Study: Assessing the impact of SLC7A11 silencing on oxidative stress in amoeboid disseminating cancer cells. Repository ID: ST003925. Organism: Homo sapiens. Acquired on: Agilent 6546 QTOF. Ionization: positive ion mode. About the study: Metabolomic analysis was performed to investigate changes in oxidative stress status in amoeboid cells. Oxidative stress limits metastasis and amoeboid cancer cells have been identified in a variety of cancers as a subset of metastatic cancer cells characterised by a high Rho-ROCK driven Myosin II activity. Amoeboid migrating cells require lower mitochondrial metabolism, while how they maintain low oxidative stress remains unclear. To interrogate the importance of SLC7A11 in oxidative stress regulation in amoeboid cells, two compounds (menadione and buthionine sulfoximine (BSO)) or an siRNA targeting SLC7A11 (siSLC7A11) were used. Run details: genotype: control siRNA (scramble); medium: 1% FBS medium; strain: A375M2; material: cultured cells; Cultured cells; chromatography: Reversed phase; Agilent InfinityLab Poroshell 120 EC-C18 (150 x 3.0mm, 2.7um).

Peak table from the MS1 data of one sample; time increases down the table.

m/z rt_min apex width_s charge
236.909 14.91 4.3e3 37 -
874.699 14.91 2.6e3 9 -
296.329 14.93 4.3e3 13 -
670.735 14.93 3.2e3 47 -
288.287 14.93 3.0e3 6 -
354.865 14.93 2.7e3 11 -
476.325 14.95 2.8e3 133 -
199.940 14.95 2.5e3 44 -
569.309 14.96 3.1e3 27 -
522.352 14.98 4.9e3 37 -
320.292 14.98 3.7e3 5 -
552.808 14.98 3.0e3 126 -
632.773 14.98 2.9e3 27 -
304.873 14.98 2.8e3 15 -
431.195 15.00 6.8e3 5 -
255.112 15.01 6.8e3 9 -
648.751 15.01 4.9e3 35 -
337.197 15.01 3.4e3 10 -
221.115 15.01 3.2e3 8 -
676.744 15.01 2.9e3 8 -
616.823 15.01 2.9e3 36 -
852.707 15.01 2.8e3 25 -
293.171 15.03 4.3e3 11 -
122.095 15.03 2.8e3 25 -
388.837 15.03 2.8e3 72 -
220.943 15.03 2.7e3 14 -
246.933 15.03 2.6e3 10 -
220.921 15.03 2.5e3 47 -
626.773 15.05 3.6e3 49 -
610.813 15.05 3.4e3 9 -
478.814 15.05 3.0e3 8 -
670.726 15.05 2.6e3 15 -
266.282 15.06 6.8e3 7 -
268.298 15.06 5.2e3 8 -
252.267 15.06 5.2e3 7 -
269.293 15.06 5.1e3 7 -
196.205 15.06 4.6e3 9 -
283.308 15.06 4.5e3 8 -
241.262 15.06 4.1e3 6 -
227.247 15.06 3.6e3 7 -
